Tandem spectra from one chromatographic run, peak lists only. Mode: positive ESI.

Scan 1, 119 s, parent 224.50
{"peaks": [[135.0025, 100], [203.0513, 88], [205.1589, 23], [204.0547, 11], [80.9475, 11], [220.1812, 10], [144.1020, 10], [191.0403, 9], [162.0483, 9], [149.0233, 9], [164.9206, 8], [187.0580, 7], [205.0584, 7], [90.9751, 6], [69.0692, 5], [150.9754, 5], [96.9218, 5], [219.1734, 5], [82.9448, 5], [217.1233, 5], [70.0653, 4], [206.1641, 4], [127.1194, 4], [129.0689, 4], [145.1026, 4], [177.0566, 4], [219.0797, 4], [190.9974, 3]]}

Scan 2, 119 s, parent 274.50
{"peaks": [[135.0023, 100], [149.0228, 78], [80.9466, 38], [162.0501, 32], [203.0533, 31], [82.9433, 15], [150.9756, 12], [164.9214, 10], [150.0239, 9], [96.9196, 9], [205.0874, 7], [258.1078, 6], [138.9050, 6], [165.0149, 5], [267.0566, 5], [202.9925, 5], [136.0064, 4], [221.0214, 4], [164.0331, 4], [191.0392, 4], [196.8667, 4], [104.1063, 4], [90.9758, 3], [175.1147, 3], [104.9913, 3], [140.9046, 3], [161.0988, 3], [225.0308, 3]]}

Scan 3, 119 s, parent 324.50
{"peaks": [[135.0029, 100], [203.0537, 25], [162.0507, 14], [150.9767, 12], [80.9479, 10], [164.9216, 7], [191.0397, 7], [315.0021, 4], [250.9233, 4], [82.9451, 4], [270.9816, 4], [304.9764, 4], [136.0063, 4], [196.8648, 3], [247.0162, 3], [301.1409, 3], [260.9503, 3], [150.0135, 3], [96.9221, 2], [192.9611, 2], [194.9615, 2], [207.0191, 2], [160.0346, 2], [198.8642, 2], [212.9788, 2], [140.9043, 2], [138.9064, 2], [262.9481, 2]]}

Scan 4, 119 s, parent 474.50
{"peaks": [[135.0023, 100], [359.0325, 46], [304.9763, 33], [445.1197, 31], [341.0180, 23], [256.8199, 20], [150.9773, 19], [429.0912, 18], [364.9297, 18], [306.9750, 17], [315.0038, 16], [362.9375, 16], [247.0177, 16], [191.0406, 15], [446.1229, 15], [310.8766, 14], [254.8243, 13], [162.0502, 13], [314.7794, 11], [342.0298, 11], [250.9223, 11], [198.8625, 10], [369.1205, 10], [207.0303, 10], [430.0899, 9], [196.8680, 9], [320.9518, 9], [308.8789, 8]]}

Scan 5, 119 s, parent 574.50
{"peaks": [[359.0306, 100], [135.0025, 95], [304.9768, 57], [150.9763, 34], [315.0043, 28], [362.9324, 25], [306.9705, 24], [247.0180, 24], [203.0524, 24], [256.8199, 22], [364.9309, 22], [162.0521, 19], [191.0390, 16], [416.9878, 16], [320.9508, 16], [250.9204, 15], [308.8771, 15], [360.0326, 14], [480.8481, 14], [418.9839, 12], [254.8254, 12], [534.9056, 11], [258.8221, 11], [372.7372, 10], [310.8735, 10], [380.9122, 9], [260.9473, 9], [478.8564, 9]]}

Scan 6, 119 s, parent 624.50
{"peaks": [[135.0020, 100], [359.0324, 91], [304.9740, 65], [610.1819, 46], [150.9766, 36], [355.0706, 33], [315.0042, 29], [256.8188, 28], [362.9378, 28], [203.0519, 25], [247.0155, 24], [611.1806, 23], [416.9918, 22], [374.9991, 22], [320.9517, 20], [254.8217, 19], [612.1855, 18], [310.8751, 17], [221.0820, 17], [162.0499, 17], [532.9133, 16], [306.9750, 16], [191.0399, 14], [606.9463, 14], [198.8621, 14], [386.0779, 13], [356.0702, 13], [250.9216, 12]]}

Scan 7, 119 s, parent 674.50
{"peaks": [[359.0316, 100], [135.0021, 76], [304.9779, 66], [315.0019, 37], [203.0539, 33], [310.8776, 30], [150.9772, 28], [362.9338, 27], [306.9721, 26], [191.0417, 22], [488.6612, 21], [542.7069, 21], [660.7230, 21], [416.9899, 21], [322.9500, 20], [494.8181, 20], [650.8040, 20], [364.9317, 19], [542.9365, 18], [254.8197, 18], [442.7592, 18], [430.6988, 17], [662.8928, 17], [652.8173, 17], [247.0177, 17], [550.8695, 17], [386.0759, 17], [256.8185, 16]]}

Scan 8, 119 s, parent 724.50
{"peaks": [[359.0284, 100], [135.0012, 64], [304.9739, 62], [704.8785, 31], [150.9743, 27], [203.0505, 25], [362.9301, 23], [588.9659, 23], [550.6085, 22], [702.8734, 21], [706.7815, 20], [532.8998, 19], [416.9908, 19], [712.7081, 19], [315.0031, 19], [386.0774, 19], [306.9686, 18], [364.9259, 17], [247.0131, 17], [191.0387, 16], [712.9112, 15], [710.7791, 15], [720.8437, 15], [708.7816, 14], [534.9004, 14], [590.8593, 14], [308.8769, 13], [546.6083, 13]]}

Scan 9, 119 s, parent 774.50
{"peaks": [[359.0296, 100], [666.5256, 89], [548.6121, 82], [606.5688, 71], [490.6515, 70], [546.6119, 68], [608.5633, 68], [488.6540, 60], [550.6057, 59], [664.5261, 58], [662.5296, 56], [622.5391, 55], [304.9729, 51], [564.5881, 51], [668.5228, 50], [680.5023, 50], [135.0039, 48], [432.6881, 45], [430.6926, 45], [604.5713, 43], [624.5435, 43], [724.4866, 42], [620.5472, 39], [610.5564, 38], [768.7256, 36], [726.4824, 36], [203.0520, 35], [762.8287, 34]]}

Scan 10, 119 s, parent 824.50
{"peaks": [[359.0313, 100], [135.0034, 46], [304.9739, 44], [802.4263, 41], [780.4448, 40], [203.0532, 39], [362.9359, 33], [798.4222, 33], [782.4396, 30], [816.3873, 28], [812.4011, 26], [800.4125, 26], [488.6556, 26], [604.6722, 25], [490.6583, 24], [724.4950, 24], [784.4478, 24], [822.7853, 24], [718.5876, 24], [538.8198, 23], [548.6210, 22], [694.4795, 22], [306.9710, 21], [550.5987, 20], [606.5686, 20], [786.4587, 20], [509.7961, 20], [608.5768, 20]]}

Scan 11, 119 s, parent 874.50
{"peaks": [[359.0316, 100], [780.4532, 95], [782.4463, 83], [798.4208, 73], [796.4339, 65], [682.5126, 65], [852.4791, 57], [784.4510, 54], [203.0520, 48], [304.9790, 47], [770.6901, 47], [800.4004, 45], [602.6707, 44], [150.9775, 44], [802.4123, 43], [778.4482, 42], [716.5874, 39], [740.4601, 39], [862.5552, 38], [652.7995, 38], [135.0044, 38], [219.0265, 38], [778.6658, 37], [772.6559, 37], [747.6304, 37], [598.7772, 36], [712.6945, 36], [620.5507, 36]]}

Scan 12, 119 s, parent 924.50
{"peaks": [[800.4188, 100], [798.4254, 97], [904.5380, 88], [916.6054, 81], [796.4152, 79], [359.0262, 78], [786.4402, 70], [906.5119, 60], [907.2468, 51], [922.5029, 46], [782.4390, 45], [794.4252, 42], [304.9807, 41], [778.4567, 40], [802.3813, 40], [816.3925, 39], [914.6419, 38], [857.4949, 38], [780.4411, 38], [916.7853, 37], [908.5172, 37], [784.4380, 36], [808.6203, 35], [203.0509, 34], [904.8096, 34], [911.4493, 33], [906.2744, 33], [680.5052, 32]]}

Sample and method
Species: Homo sapiens
MS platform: TripleTOF 5600+
Sample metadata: clinical group: NASH with hepatocellular carcinoma; material: serum; method: SWATH positive mode
Title: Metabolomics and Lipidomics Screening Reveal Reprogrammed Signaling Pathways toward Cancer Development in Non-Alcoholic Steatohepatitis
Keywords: NASH, HCC, Cancer, Metabolomics
